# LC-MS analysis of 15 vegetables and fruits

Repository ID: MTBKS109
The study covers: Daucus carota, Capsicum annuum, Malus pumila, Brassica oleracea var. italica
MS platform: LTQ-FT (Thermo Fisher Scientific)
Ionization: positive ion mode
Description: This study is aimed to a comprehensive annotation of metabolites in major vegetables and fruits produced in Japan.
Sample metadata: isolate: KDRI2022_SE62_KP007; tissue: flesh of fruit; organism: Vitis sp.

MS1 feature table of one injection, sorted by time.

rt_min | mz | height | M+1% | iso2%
0.52 | 749.422 | 7.6e2 | - | -
0.64 | 751.782 | 1.0e3 | - | -
0.71 | 670.714 | 9.5e2 | - | -
0.77 | 612.648 | 2.5e3 | - | -
0.79 | 967.413 | 1.4e3 | - | -
1.27 | 847.063 | 1.1e3 | - | -
1.33 | 839.173 | 9.4e2 | - | -
1.69 | 751.778 | 1.1e3 | - | -
1.69 | 745.543 | 9.5e2 | - | -
1.69 | 749.422 | 7.6e2 | - | -
1.94 | 967.418 | 1.3e3 | - | -
1.98 | 1124.139 | 1.0e3 | - | -
2.02 | 612.648 | 2.4e3 | - | -
2.20 | 749.435 | 6.8e2 | - | -
2.30 | 847.071 | 1.1e3 | - | -
2.45 | 749.425 | 7.6e2 | - | -
2.52 | 846.077 | 1.2e3 | - | -
2.61 | 751.775 | 1.1e3 | - | -
2.61 | 750.991 | 6.0e2 | - | -
2.77 | 615.789 | 1.1e3 | - | -
2.80 | 839.172 | 1.0e3 | - | -
2.84 | 562.953 | 1.1e3 | - | -
2.87 | 843.099 | 2.2e3 | - | -
2.96 | 847.079 | 1.1e3 | - | -
2.99 | 967.427 | 1.6e3 | - | -
3.11 | 962.249 | 1.8e3 | - | -
3.13 | 675.752 | 3.7e3 | - | -
3.21 | 843.099 | 2.2e3 | - | -
3.21 | 611.606 | 9.9e2 | - | -
3.21 | 1105.700 | 8.2e2 | - | -
3.29 | 614.310 | 2.1e3 | - | -
3.36 | 1120.642 | 1.0e3 | - | -
3.56 | 747.092 | 2.3e3 | - | -
3.56 | 959.690 | 1.4e3 | - | -
3.56 | 839.166 | 1.0e3 | - | -
3.59 | 612.647 | 2.7e3 | - | -
3.75 | 964.833 | 1.9e3 | - | -
3.75 | 749.427 | 7.5e2 | - | -
3.78 | 562.072 | 9.6e2 | - | -
3.81 | 962.252 | 1.8e3 | - | -
3.81 | 673.854 | 5.8e2 | - | -
3.88 | 750.207 | 2.5e3 | - | -
3.95 | 847.067 | 1.1e3 | - | -
4.07 | 749.432 | 7.4e2 | - | -
4.11 | 748.645 | 1.9e3 | - | -
4.17 | 612.647 | 2.3e3 | - | -
4.17 | 611.610 | 6.9e2 | - | -
4.23 | 959.681 | 1.4e3 | - | -
4.39 | 847.063 | 9.0e2 | - | -
4.46 | 967.417 | 1.4e3 | - | -
4.46 | 839.167 | 1.1e3 | - | -
4.77 | 749.427 | 7.6e2 | - | -
4.89 | 1124.114 | 1.0e3 | - | -
5.18 | 196.016 | 1.7e4 | - | -
5.18 | 750.204 | 1.5e4 | - | -
5.18 | 967.421 | 9.1e3 | - | -
5.18 | 846.068 | 7.5e3 | - | -
5.24 | 748.642 | 1.1e4 | - | -
5.24 | 172.169 | 8.5e3 | - | -
5.31 | 325.112 | 1.6e4 | - | -
5.31 | 199.029 | 1.5e4 | - | -
5.31 | 610.569 | 8.9e3 | - | -
5.38 | 612.646 | 1.4e4 | - | -
5.38 | 1127.641 | 5.5e3 | - | -
5.54 | 843.096 | 1.3e4 | - | -
5.54 | 751.766 | 6.7e3 | - | -
5.54 | 847.063 | 6.3e3 | - | -
5.68 | 967.422 | 7.7e3 | - | -
5.83 | 1124.115 | 7.6e3 | - | -
5.83 | 154.990 | 4.8e3 | - | -
5.90 | 392.286 | 6.8e3 | - | -
5.90 | 304.892 | 2.5e3 | - | -
5.95 | 266.232 | 6.9e3 | - | -
5.95 | 749.419 | 4.2e3 | - | -
6.07 | 1120.607 | 6.3e3 | - | -
6.13 | 217.179 | 3.5e3 | - | -
6.19 | 1122.013 | 3.0e3 | - | -
6.34 | 391.283 | 2.2e4 | - | -
6.34 | 250.209 | 4.3e3 | - | -
6.34 | 277.965 | 4.0e3 | - | -
6.50 | 843.096 | 1.8e4 | - | -
6.50 | 967.422 | 1.1e4 | - | -
6.50 | 959.685 | 1.1e4 | - | -
6.50 | 613.691 | 1.1e4 | - | -
6.50 | 674.483 | 1.1e4 | - | -
6.50 | 846.072 | 9.4e3 | - | -
6.50 | 325.210 | 8.6e3 | - | -
6.50 | 751.772 | 5.9e3 | - | -
6.56 | 287.221 | 6.1e3 | - | -
6.69 | 198.185 | 1.4e4 | - | -
6.90 | 279.159 | 4.0e3 | - | -
7.05 | 182.985 | 8.4e3 | - | -
7.05 | 217.180 | 2.9e3 | - | -
7.13 | 846.066 | 4.9e3 | - | -
7.13 | 562.952 | 4.8e3 | - | -
7.33 | 938.856 | 3.0e3 | - | -
7.39 | 745.537 | 3.7e3 | - | -
7.53 | 670.712 | 4.3e3 | - | -
7.60 | 195.087 | 1.2e4 | - | -
7.60 | 1125.872 | 3.2e3 | - | -
7.73 | 535.341 | 2.6e3 | - | -
7.81 | 176.971 | 2.4e3 | - | -
7.88 | 962.236 | 8.1e3 | - | -
8.10 | 847.063 | 5.2e3 | - | -
8.10 | 277.965 | 2.6e3 | - | -
8.15 | 176.013 | 7.1e3 | - | -
8.15 | 437.345 | 5.1e3 | - | -
8.15 | 839.167 | 4.8e3 | - | -
8.15 | 938.867 | 3.9e3 | - | -
8.20 | 274.006 | 6.6e3 | - | -
8.33 | 436.341 | 1.6e4 | - | -
8.33 | 959.683 | 5.7e3 | - | -
8.33 | 196.017 | 2.7e3 | - | -
8.46 | 204.967 | 2.2e3 | - | -
8.63 | 535.348 | 4.6e3 | - | -
8.77 | 294.263 | 1.0e4 | - | -
8.77 | 674.477 | 5.3e3 | - | -
8.77 | 354.317 | 2.1e3 | - | -
8.90 | 1120.603 | 6.0e3 | - | -
8.90 | 252.217 | 4.2e3 | - | -
8.90 | 283.262 | 3.5e3 | - | -
8.98 | 232.980 | 4.1e3 | - | -
9.03 | 937.857 | 4.3e3 | - | -
9.15 | 229.143 | 2.6e3 | - | -
9.91 | 337.171 | 1.4e4 | - | -
9.97 | 199.988 | 1.1e4 | - | -
10.10 | 294.263 | 1.1e4 | - | -
10.10 | 325.210 | 7.6e3 | - | -
10.10 | 207.159 | 5.0e3 | - | -
10.10 | 535.346 | 4.5e3 | - | -
10.17 | 249.206 | 1.6e4 | - | -
10.17 | 436.341 | 1.6e4 | - | -
10.17 | 195.087 | 1.1e4 | - | -
10.17 | 198.185 | 1.1e4 | - | -
10.17 | 325.113 | 4.4e3 | - | -
10.22 | 391.283 | 1.3e4 | - | -
10.22 | 302.116 | 1.2e4 | - | -
10.22 | 172.169 | 6.3e3 | - | -
10.29 | 182.985 | 1.2e4 | - | -
10.34 | 224.011 | 7.7e3 | - | -
10.42 | 846.072 | 9.3e3 | - | -
10.47 | 133.097 | 1.9e4 | - | -
11.88 | 268.102 | 2.0e4 | - | -
13.86 | 226.128 | 2.1e4 | - | -
14.07 | 216.123 | 2.1e4 | - | -
14.34 | 530.052 | 1.6e4 | - | -
14.47 | 380.109 | 2.2e4 | - | -
14.54 | 327.117 | 1.6e4 | - | -
14.61 | 195.087 | 1.8e4 | - | -
14.61 | 206.102 | 1.8e4 | - | -
14.61 | 436.341 | 1.4e4 | - | -
14.61 | 548.064 | 1.1e4 | - | -
14.69 | 298.062 | 1.6e4 | - | -
14.69 | 846.069 | 1.4e4 | - | -
14.77 | 391.283 | 1.4e4 | - | -
14.84 | 330.124 | 9.6e3 | - | -
14.90 | 549.072 | 2.0e4 | - | -
14.90 | 290.076 | 1.2e4 | - | -
14.90 | 371.102 | 9.6e3 | - | -
14.97 | 241.155 | 2.1e4 | - | -
14.97 | 382.082 | 2.0e4 | - | -
14.97 | 388.092 | 1.6e4 | - | -
14.97 | 279.047 | 9.6e3 | - | -
15.02 | 577.118 | 1.6e4 | - | -
15.02 | 606.077 | 1.5e4 | - | -
15.08 | 379.966 | 2.0e4 | - | -
15.08 | 635.105 | 1.7e4 | - | -
15.16 | 751.768 | 1.6e4 | - | -
15.24 | 959.670 | 1.8e4 | - | -
15.24 | 249.206 | 1.7e4 | - | -
15.31 | 751.127 | 1.8e4 | - | -
15.31 | 670.715 | 1.3e4 | - | -
15.31 | 417.061 | 1.1e4 | - | -
15.39 | 402.086 | 1.4e4 | - | -
15.46 | 232.988 | 1.5e4 | - | -
15.46 | 522.200 | 1.2e4 | - | -
15.46 | 573.114 | 8.8e3 | - | -
15.54 | 398.052 | 2.1e4 | - | -
15.54 | 407.044 | 1.6e4 | - | -
15.60 | 1124.122 | 1.5e4 | - | -
15.60 | 198.185 | 1.2e4 | - | -
15.60 | 296.057 | 7.4e3 | - | -
15.67 | 307.102 | 1.7e4 | - | -
15.84 | 279.071 | 1.9e4 | - | -
16.08 | 577.118 | 1.0e4 | - | -
16.14 | 343.122 | 1.2e4 | - | -
16.59 | 172.169 | 5.4e3 | - | -
16.65 | 959.681 | 1.8e4 | - | -
16.65 | 321.961 | 1.5e4 | - | -
16.65 | 325.210 | 1.1e4 | - | -
16.72 | 298.149 | 1.4e4 | - | -
16.79 | 369.010 | 2.1e4 | - | -
16.79 | 473.072 | 2.0e4 | - | -
16.79 | 293.009 | 1.6e4 | - | -
16.79 | 205.090 | 1.5e4 | - | -
16.79 | 577.117 | 1.0e4 | - | -
16.86 | 219.026 | 2.1e4 | - | -
16.86 | 549.073 | 1.7e4 | - | -
16.94 | 339.050 | 2.0e4 | - | -
16.94 | 967.416 | 1.9e4 | - | -
16.94 | 271.081 | 4.9e3 | - | -
17.00 | 589.075 | 8.9e3 | - | -
17.21 | 327.117 | 1.5e4 | - | -
17.21 | 290.076 | 8.5e3 | - | -
17.55 | 325.210 | 8.4e3 | - | -
17.63 | 535.349 | 7.8e3 | - | -
17.70 | 847.065 | 1.2e4 | - | -
17.70 | 840.153 | 8.1e3 | - | -
17.76 | 615.792 | 1.3e4 | - | -
17.76 | 380.108 | 6.0e3 | - | -
17.92 | 310.113 | 9.5e3 | - | -
18.25 | 297.081 | 7.6e3 | - | -
18.40 | 846.075 | 1.2e4 | - | -
18.46 | 374.107 | 1.9e4 | - | -
18.54 | 478.155 | 1.3e4 | - | -
18.54 | 839.163 | 1.1e4 | - | -
18.85 | 290.076 | 1.0e4 | - | -
19.34 | 959.681 | 1.7e4 | - | -
19.69 | 325.209 | 7.7e3 | - | -
19.93 | 172.169 | 9.1e3 | - | -
20.02 | 751.770 | 1.3e4 | - | -
20.02 | 436.339 | 1.3e4 | - | -
20.02 | 327.117 | 1.1e4 | - | -
20.02 | 343.123 | 1.0e4 | - | -
20.08 | 388.093 | 1.4e4 | - | -
20.08 | 223.062 | 3.9e3 | - | -
20.14 | 203.052 | 1.2e4 | - | -
20.14 | 279.987 | 1.1e4 | - | -
20.20 | 298.062 | 1.7e4 | - | -
20.20 | 383.114 | 8.4e3 | - | -
20.27 | 1120.601 | 1.5e4 | - | -
20.27 | 535.348 | 1.2e4 | - | -
20.27 | 415.049 | 1.2e4 | - | -
20.44 | 307.102 | 1.9e4 | - | -
20.52 | 839.163 | 2.2e4 | - | -
20.52 | 846.071 | 2.0e4 | - | -
20.52 | 297.082 | 1.4e4 | - | -
20.75 | 959.683 | 1.7e4 | - | -
20.75 | 397.055 | 1.7e4 | - | -
20.83 | 607.077 | 2.1e4 | - | -
20.99 | 299.062 | 8.4e3 | - | -
21.07 | 748.642 | 2.1e4 | - | -
21.07 | 223.063 | 6.0e3 | - | -
21.22 | 749.419 | 8.4e3 | - | -
21.39 | 206.102 | 1.1e4 | - | -
21.46 | 337.197 | 1.7e4 | - | -
21.46 | 1127.625 | 1.4e4 | - | -
21.46 | 937.858 | 1.0e4 | - | -
21.54 | 613.166 | 1.4e4 | - | -
21.54 | 325.212 | 6.8e3 | - | -
21.69 | 846.065 | 1.2e4 | - | -
21.69 | 365.105 | 8.3e3 | - | -
21.77 | 381.078 | 1.1e4 | - | -
21.85 | 371.154 | 1.3e4 | - | -
21.85 | 562.950 | 1.2e4 | - | -
21.85 | 326.092 | 7.1e3 | - | -
21.94 | 442.076 | 2.2e4 | - | -
21.94 | 413.123 | 1.6e4 | - | -
21.94 | 219.026 | 1.2e4 | - | -
22.01 | 312.077 | 8.7e3 | - | -
22.01 | 172.169 | 6.5e3 | - | -
22.09 | 937.844 | 8.4e3 | - | -
22.09 | 205.090 | 8.4e3 | - | -
22.18 | 436.340 | 1.4e4 | - | -
22.18 | 327.117 | 5.9e3 | - | -
22.53 | 203.052 | 1.1e4 | - | -
22.53 | 670.705 | 9.2e3 | - | -
22.53 | 279.987 | 7.3e3 | - | -
22.61 | 325.210 | 8.8e3 | - | -
22.61 | 299.061 | 6.7e3 | - | -
22.76 | 937.872 | 1.2e4 | - | -
22.90 | 383.116 | 5.4e3 | - | -
22.98 | 611.602 | 9.4e3 | - | -
23.06 | 343.123 | 7.7e3 | - | -
23.36 | 847.063 | 1.1e4 | - | -
23.36 | 839.170 | 9.8e3 | - | -
23.51 | 670.710 | 8.2e3 | - | -
23.51 | 415.044 | 7.0e3 | - | -
23.58 | 967.413 | 1.3e4 | - | -
23.73 | 205.090 | 7.8e3 | - | -
23.80 | 751.765 | 1.4e4 | - | -
23.80 | 391.283 | 9.2e3 | - | -
23.86 | 474.217 | 1.8e4 | - | -
23.93 | 562.071 | 1.2e4 | - | -
24.00 | 132.102 | 1.7e4 | - | -
24.08 | 610.571 | 1.7e4 | - | -
24.08 | 959.683 | 1.5e4 | - | -
24.08 | 937.856 | 1.5e4 | - | -
24.08 | 1127.616 | 1.2e4 | - | -
24.15 | 366.132 | 1.8e4 | - | -
24.15 | 522.376 | 1.4e4 | - | -
24.15 | 380.300 | 1.2e4 | - | -
24.15 | 173.128 | 5.4e3 | - | -
24.36 | 276.144 | 1.6e4 | - | -
24.44 | 241.154 | 1.7e4 | - | -
24.51 | 512.175 | 1.7e4 | - | -
24.51 | 434.202 | 1.4e4 | - | -
24.51 | 540.123 | 7.0e3 | - | -
24.87 | 522.378 | 1.9e4 | - | -
24.91 | 613.691 | 1.8e4 | - | -
24.91 | 307.185 | 1.6e4 | - | -
24.91 | 227.982 | 8.0e3 | - | -
24.95 | 380.300 | 1.8e4 | - | -
24.95 | 391.282 | 1.3e4 | - | -
24.98 | 1382.018 | 1.5e4 | - | -
24.98 | 841.129 | 1.2e4 | - | -
25.03 | 516.264 | 1.6e4 | - | -
25.03 | 839.161 | 1.4e4 | - | -
25.18 | 276.144 | 1.0e4 | - | -
25.26 | 384.222 | 2.0e4 | - | -
25.33 | 275.109 | 1.4e4 | - | -
25.39 | 664.228 | 1.5e4 | - | -
25.46 | 172.169 | 6.6e3 | - | -
25.55 | 540.146 | 1.9e4 | - | -
25.55 | 959.679 | 8.1e3 | - | -
25.72 | 383.145 | 1.4e4 | - | -
25.72 | 348.129 | 1.1e4 | - | -
25.72 | 437.345 | 4.8e3 | - | -
25.80 | 847.069 | 7.3e3 | - | -
25.88 | 964.826 | 1.3e4 | - | -
25.88 | 333.079 | 7.2e3 | - | -
25.95 | 326.116 | 1.1e4 | - | -
26.03 | 673.221 | 2.2e4 | - | -
26.03 | 305.063 | 2.1e4 | - | -
26.03 | 392.288 | 7.1e3 | - | -
26.03 | 279.987 | 5.1e3 | - | -
26.19 | 385.170 | 2.0e4 | - | -
26.19 | 423.125 | 1.9e4 | - | -
26.19 | 430.228 | 1.7e4 | - | -
26.19 | 1124.107 | 7.7e3 | - | -
26.19 | 279.159 | 4.2e3 | - | -
26.27 | 615.792 | 9.6e3 | - | -
26.27 | 959.672 | 9.5e3 | - | -
26.36 | 796.268 | 1.1e4 | - | -
26.61 | 964.828 | 1.2e4 | - | -
26.68 | 437.350 | 4.5e3 | - | -
26.76 | 226.129 | 3.0e3 | - | -
26.83 | 641.134 | 2.2e4 | - | -
26.83 | 749.435 | 5.6e3 | - | -
26.91 | 372.186 | 1.6e4 | - | -
27.00 | 294.263 | 9.3e3 | - | -
27.00 | 297.058 | 5.3e3 | - | -
27.18 | 436.342 | 1.5e4 | - | -
27.26 | 483.122 | 7.2e3 | - | -
27.26 | 250.210 | 2.7e3 | - | -
27.32 | 325.210 | 7.8e3 | - | -
27.32 | 847.061 | 6.9e3 | - | -
27.39 | 287.221 | 4.3e3 | - | -
27.45 | 611.157 | 1.2e4 | - | -
27.45 | 274.006 | 1.2e4 | - | -
27.45 | 275.008 | 4.4e3 | - | -
27.45 | 316.035 | 4.0e3 | - | -
27.45 | 279.159 | 3.9e3 | - | -
27.53 | 360.150 | 2.7e3 | - | -
27.61 | 345.143 | 9.1e3 | - | -
27.61 | 611.609 | 4.2e3 | - | -
27.75 | 962.247 | 1.1e4 | - | -
27.75 | 207.049 | 4.4e3 | - | -
27.75 | 232.980 | 3.5e3 | - | -
27.81 | 286.128 | 1.5e4 | - | -
27.81 | 483.120 | 1.2e4 | - | -
27.88 | 249.206 | 2.1e4 | - | -
27.98 | 610.145 | 8.2e3 | - | -
28.04 | 399.185 | 1.1e4 | - | -
28.04 | 329.063 | 9.4e3 | - | -
28.21 | 688.152 | 1.1e4 | - | -
28.21 | 252.217 | 5.0e3 | - | -
28.36 | 391.283 | 1.9e4 | - | -
28.36 | 347.130 | 1.5e4 | - | -
28.43 | 361.139 | 1.9e4 | - | -
28.43 | 207.159 | 6.8e3 | - | -
28.49 | 475.141 | 1.4e4 | - | -
28.56 | 839.172 | 9.5e3 | - | -
28.56 | 321.014 | 9.3e3 | - | -
28.80 | 226.128 | 2.0e4 | - | -
28.93 | 228.543 | 1.9e4 | - | -
28.93 | 839.163 | 1.9e4 | - | -
28.93 | 380.105 | 1.4e4 | - | -
29.44 | 186.076 | 1.6e4 | - | -
29.50 | 168.065 | 1.4e4 | - | -
29.57 | 773.168 | 2.0e4 | - | -
29.57 | 418.169 | 1.8e4 | - | -
29.57 | 505.179 | 1.4e4 | - | -
29.65 | 298.061 | 1.4e4 | - | -
30.06 | 1124.102 | 2.0e4 | - | -
30.13 | 226.128 | 9.5e3 | - | -
30.21 | 1124.118 | 2.2e4 | - | -
30.28 | 750.988 | 1.6e4 | - | -
30.28 | 380.109 | 1.4e4 | - | -
30.37 | 260.112 | 1.8e4 | - | -
30.37 | 254.102 | 1.6e4 | - | -
30.37 | 415.049 | 1.6e4 | - | -
30.37 | 563.838 | 1.4e4 | - | -
30.47 | 242.100 | 1.4e4 | - | -
30.47 | 386.094 | 1.2e4 | - | -
30.47 | 673.629 | 1.1e4 | - | -
30.55 | 321.014 | 1.0e4 | - | -
30.72 | 561.102 | 1.1e4 | - | -
30.97 | 272.112 | 1.1e4 | - | -
31.13 | 506.150 | 1.6e4 | - | -
